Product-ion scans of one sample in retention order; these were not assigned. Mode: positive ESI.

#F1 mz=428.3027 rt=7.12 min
strong (>30%): 428.3031
medium (5-30%): 134.0711 168.0356 356.2071 385.3382 398.2979 426.3304
weak (<5%): 81.0381 93.0396 95.0543 97.0345 107.0558 109.0364 109.0746 121.0752 123.0540 123.0905 135.0728 147.0926 170.0320 177.1076 189.0733 191.0866 230.1008 285.1189 316.1722 318.1750 357.2122 358.2071 359.2107 367.3266 386.3412 399.3008 425.3015 425.3733 426.2069

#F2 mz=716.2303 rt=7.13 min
strong (>30%): 237.0636 299.0513 355.0607 359.0200 401.2607 714.4466
medium (5-30%): 149.0214 167.0345 223.0463 225.0264 238.0640 239.0638 266.9855 281.0381 284.9971 300.0512 341.0103 356.0609 357.0592 360.0217 361.0200 371.0911 372.0942 402.2628 429.0866 430.0841 431.0781 497.2755 593.2325 594.2322 595.2267 621.2257 627.2404 667.2703 668.2737 669.2682

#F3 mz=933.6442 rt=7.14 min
strong (>30%): 181.0148 206.1331 306.1565 334.2257 576.3363 608.3273 621.3367 623.3506 624.3544
medium (5-30%): 109.9928 213.0072 224.1473 237.0824 249.1172 251.0632 269.0733 277.1760 278.1621 293.1117 333.2408 381.1674 391.2158 404.2349 418.2519 420.2528 503.3055 520.2733 575.3308 577.3425 607.3574 609.3294 622.3383 653.2977 887.6367 931.6075 933.6426

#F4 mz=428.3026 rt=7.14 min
strong (>30%): 428.3026
medium (5-30%): 134.0708 168.0369 230.1012 398.2989 426.3304
weak (<5%): 95.0554 97.0344 109.0361 109.0734 123.0543 145.0773 149.1093 159.0942 161.0758 165.0716 169.0386 170.0322 177.1067 177.1466 189.0729 231.1055 316.1719 318.1689 356.2064 357.2122 358.2055 359.2083 367.2208 367.3287 385.3423 386.3412 399.3000 425.2953 425.3752 426.2203

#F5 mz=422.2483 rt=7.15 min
strong (>30%): 114.1002
medium (5-30%): 95.0542 100.0829 115.1048 121.0746 137.1071 160.1102 230.1009 398.2979 405.3440 420.2632 422.2458
weak (<5%): 85.0569 97.0346 109.0369 109.0733 119.0590 123.0915 133.0752 135.0570 135.0909 145.0779 149.1095 151.0875 159.0931 161.1102 163.0906 163.1255 173.1108 217.1427 241.1759 285.2110 385.3387 420.3168 420.3510 420.4177

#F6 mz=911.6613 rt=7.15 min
strong (>30%): 224.1481
medium (5-30%): 225.1511 591.2600 592.2617 637.3021
weak (<5%): 210.1315 531.2380 577.2802 636.2979 638.3043 869.5574

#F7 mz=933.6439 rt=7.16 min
strong (>30%): 181.0142 206.1334 306.1563 334.2264 503.3072 576.3345 608.3268 621.3350 623.3513 624.3533
medium (5-30%): 109.9937 213.0072 224.1478 237.0817 249.1187 251.0618 269.0741 277.1758 283.0533 293.1116 333.2423 391.2141 418.2497 420.2538 461.3323 520.2725 533.2799 575.3284 577.3399 605.3403 607.3553 609.3292 622.3362 887.6379 931.6047 933.6392

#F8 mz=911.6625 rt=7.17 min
strong (>30%): 224.1481
medium (5-30%): 225.1513 591.2582 592.2627 637.3011
weak (<5%): 210.1318 531.2366 577.2778 636.2912 638.3052 869.5605

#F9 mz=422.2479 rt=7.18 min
strong (>30%): 114.1002
medium (5-30%): 100.0831 107.0567 115.1045 230.1031 398.3009 405.3422 420.2656 420.3212 422.2510
weak (<5%): 81.0377 85.0573 93.0382 95.0549 109.0718 121.0742 123.0903 131.0617 137.1068 147.0919 151.0881 159.0934 160.1112 161.1087 163.1277 189.1447 191.1259 217.1749 269.2118 285.2083 335.2627 419.2728 419.3211 420.4082

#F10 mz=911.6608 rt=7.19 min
strong (>30%): 224.1480
medium (5-30%): 225.1509 591.2589 592.2641 637.3034
weak (<5%): 152.0475 210.1314 531.2369 559.2330 577.2786 636.2933 638.3046 869.5584

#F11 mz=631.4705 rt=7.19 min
strong (>30%): 631.4703
medium (5-30%): 177.0674 629.4598
weak (<5%): 81.0390 105.0409 135.0936 191.0881 193.0645 193.1012 207.0832 210.1298 223.0477 223.1146 225.0567 232.1117 253.1266 263.1459 268.2489 295.1783 307.1773 317.1589 352.1631 355.0620 421.2996 479.2634 525.4088 531.4059 535.3701 573.4211 610.4865 613.4788 614.4644 615.4756 628.4470 628.5352 629.3704

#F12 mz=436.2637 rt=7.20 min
strong (>30%): 100.0827
medium (5-30%): 95.0568 109.0731 114.0273 114.0999 135.0933 137.1091 142.0630 146.0937 267.1956 405.3459 406.3466 416.3260 433.3224 434.2819 434.3339 434.3725 436.2653
weak (<5%): 81.0371 97.0352 101.0852 107.0572 111.0904 121.0759 125.0707 143.0637 149.1105 151.1255 159.0969 177.1054 177.1470 185.1127 221.0985 300.9801 418.3448 433.2701

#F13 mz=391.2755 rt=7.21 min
strong (>30%): 149.0007 389.2952 391.2750
medium (5-30%): 134.0746 150.0038 171.0919 323.2528 335.1711 388.2939 389.2237 389.2589
weak (<5%): 167.0143 177.0667 222.1021 337.2642 388.2585

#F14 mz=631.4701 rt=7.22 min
strong (>30%): 631.4684
medium (5-30%): 177.0673 629.4614
weak (<5%): 149.1090 156.1149 161.1097 178.0697 193.1025 194.1005 207.0814 208.0853 209.0732 210.1305 223.1143 225.0595 237.0974 251.1079 253.1257 268.2498 283.1409 295.1772 307.1736 317.1981 325.1880 352.1631 355.0590 371.2215 379.2039 407.3029 479.2694 479.3609 525.4180 571.4977 587.4644 614.4503 628.4728

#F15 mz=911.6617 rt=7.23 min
strong (>30%): 224.1480
medium (5-30%): 225.1509 577.2780 591.2600 592.2609 637.3000
weak (<5%): 210.1310 531.2343 559.2385 636.2964 638.3066 869.5568

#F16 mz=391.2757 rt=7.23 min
strong (>30%): 149.0001 389.2920 391.2727
medium (5-30%): 134.0702 150.0023 167.0149 388.2932 389.1693 389.2180
weak (<5%): 81.0349 93.0396 159.0970 177.0706 322.2443 323.2480 331.1327 331.2191 388.2109

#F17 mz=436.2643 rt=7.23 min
strong (>30%): 100.0827 405.3449 436.2624
medium (5-30%): 81.0380 95.0568 101.0873 107.0564 109.0726 114.0279 114.0996 123.0910 137.1095 142.0628 146.0943 149.1081 163.1280 293.2112 406.3476 433.2516 434.2448 434.2787 434.3364
weak (<5%): 97.0704 115.1025 119.0575 145.0770 159.0961 161.1098 177.1456 185.1115 255.1974 323.2596 335.2670 349.2800 396.2052 421.3541

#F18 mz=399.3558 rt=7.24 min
strong (>30%): 109.0365 397.3391 399.3543
medium (5-30%): 81.0376 95.0554 97.0349 107.0200 107.0571 109.0732 121.0735 123.0546 135.0921 145.0774 147.0935 149.1099 157.0793 159.0959 163.1258 171.0946 173.1108 381.3422 397.2630
weak (<5%): 91.0226 93.0392 105.0415 110.0392 119.0579 123.0910 133.0760 137.1071 163.0887 177.1072 185.1122 241.1784 253.1785 379.3308

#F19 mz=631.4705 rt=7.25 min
strong (>30%): 631.4703
medium (5-30%): 177.0676 629.4604
weak (<5%): 173.1091 178.0663 193.1019 195.0787 207.0815 210.1296 223.1134 224.1488 225.0580 253.1299 263.1494 268.2476 283.1414 285.9930 295.1768 299.0536 307.1744 313.2650 317.1616 325.1896 331.1776 352.1634 355.0634 371.2230 379.2071 449.3596 479.2721 525.4091 599.4541 613.4634 615.4648 628.4661 629.3610

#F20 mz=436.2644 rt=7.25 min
strong (>30%): 100.0826 114.1011 436.2627
medium (5-30%): 81.0376 95.0547 101.0856 109.0715 115.1054 123.0907 133.0751 137.1091 146.0925 147.0945 163.1269 209.0587 237.0966 241.1767 267.1094 322.2423 398.1999 405.3435 406.3512 418.3376 433.2677 433.3246 434.2784 434.3374 434.3654
weak (<5%): 97.0333 121.0736 177.1405 213.1513 233.2163 269.2197 387.3846 433.4108

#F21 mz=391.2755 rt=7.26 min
strong (>30%): 149.0001 389.2950 391.2742
medium (5-30%): 134.0738 150.0010 177.0695 225.0255 335.1700 388.2920 389.2071 389.2612
weak (<5%): 233.1004 322.2458 333.1942

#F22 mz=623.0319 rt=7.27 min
strong (>30%): 477.9851 540.0045 558.0153 623.0312
medium (5-30%): 289.9305 331.9438 351.9509 393.9638 413.9712 415.9666 455.9840 457.9811 475.9889 541.0075
weak (<5%): 125.9658 287.9354 290.9174 329.9478 353.9466 373.9588 395.9595 478.9839 559.0185

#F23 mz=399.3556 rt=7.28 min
strong (>30%): 97.0350 109.0367 399.3551
medium (5-30%): 81.0374 95.0556 97.0720 107.0559 109.0725 110.0408 119.0595 121.0755 123.0542 123.0902 133.0748 145.0782 147.0932 149.1091 159.0954 161.1104 163.0891 177.1082 187.1287 199.1285 381.3458 382.3465 397.2675 397.3423
weak (<5%): 79.0214 98.0387 135.0921 157.0795 173.1102 177.1432 185.1132 213.1488 215.1617

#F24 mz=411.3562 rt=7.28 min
strong (>30%): 409.3429 411.3562
medium (5-30%): 81.0373 83.0519 95.0554 97.0354 97.0715 107.0581 109.0371 109.0727 121.0749 135.0917 149.0718 161.0735 163.1279 175.0907 227.1246 275.2576 408.2629 409.2292 409.2653
weak (<5%): 69.0355 107.0205 119.0572 147.0997 149.1083 159.0934 173.0781 173.1101 197.1102 215.1258 223.0786 276.2615 322.2466 351.1635 408.3586

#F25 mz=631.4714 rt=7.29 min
strong (>30%): 631.4714
medium (5-30%): 177.0690 207.0819 352.1634 629.4607
weak (<5%): 95.0553 137.0313 156.1175 159.0929 163.1229 178.0701 208.0836 209.0963 210.1299 223.1161 225.0570 233.1387 235.1156 237.0969 253.1249 283.1404 319.2169 321.2303 329.1437 331.1774 479.2707 587.4829 613.4672 614.4692 615.4804 616.4716 628.3729 628.4708 628.5399 629.3785 629.5438

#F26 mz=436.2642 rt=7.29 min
strong (>30%): 100.0826 436.2637
medium (5-30%): 101.0871 114.1001 139.9597 146.0949 322.2503 418.3392 433.2554 434.2806 434.3391 434.3740
weak (<5%): 95.0552 97.0334 97.0706 103.0241 105.0407 107.0575 109.0724 115.1028 123.0888 131.0228 135.0549 135.0918 151.0495 193.0659 267.1057 323.2483 375.2433 380.2079 396.2054 399.3542 416.3304 421.3724 433.3474 433.4221

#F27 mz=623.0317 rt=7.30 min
strong (>30%): 477.9854 540.0038 558.0148 623.0316
medium (5-30%): 289.9297 331.9445 351.9512 393.9646 413.9706 415.9674 455.9828 457.9808 475.9905 541.0080
weak (<5%): 287.9354 290.9156 311.9370 329.9488 333.9385 353.9460 373.9564 395.9617 478.9835 559.0186

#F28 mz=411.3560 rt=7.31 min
strong (>30%): 411.3557
medium (5-30%): 81.0388 83.0537 97.0351 107.0206 109.0368 109.0741 121.0746 135.0913 149.1091 157.0786 161.0744 163.0908 163.1255 275.2604 322.2435 408.3553 409.2665 409.3414
weak (<5%): 79.0213 95.0559 97.0714 107.0578 119.0586 133.0744 145.0769 159.0950 161.1102 175.0924 185.1145 215.1221 229.1424 253.1840 393.3417 408.2652 409.2256

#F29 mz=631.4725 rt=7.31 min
strong (>30%): 631.4731
medium (5-30%): 177.0681 207.0812 629.3747 629.4567
weak (<5%): 123.0160 137.1080 193.1011 210.1337 211.0748 223.0497 223.1169 225.0560 253.1270 283.1382 317.1988 319.2143 329.1872 331.1811 337.2162 351.2402 352.1660 353.1204 479.2723 521.4093 571.5085 573.4854 603.4400 613.4596 615.4745 628.3793 628.4464 628.4764 628.5333 629.2767 629.5428

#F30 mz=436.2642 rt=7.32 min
strong (>30%): 100.0832 436.2652
medium (5-30%): 101.0847 114.0998 146.0961 159.0955 322.2435 433.3289 434.2741 434.3333 434.3736
weak (<5%): 81.0367 95.0549 109.0746 115.1031 121.0714 123.0897 135.0548 135.0946 136.0598 137.1064 139.0506 149.1090 163.0512 163.0923 163.1251 209.0618 235.0759 291.1452 326.2424 362.2754 398.2032 419.3545 420.3583 433.2857 433.4179

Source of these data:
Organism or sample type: Lyngbya sp.
Instrument: impact HD
Study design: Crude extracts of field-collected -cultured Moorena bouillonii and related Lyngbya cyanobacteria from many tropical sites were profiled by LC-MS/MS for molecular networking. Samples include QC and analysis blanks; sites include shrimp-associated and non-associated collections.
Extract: dichloromethane-methanol (2:1)
Material: cyanobacterial biomass
Latitude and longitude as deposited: 10.26 S, 150.77 E
Shrimp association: shrimp
Setting: Papua New Guinea
Study: Moorena bouillonii extracts
Tags: Cyanobacterium, Moorena bouillonii
Accession: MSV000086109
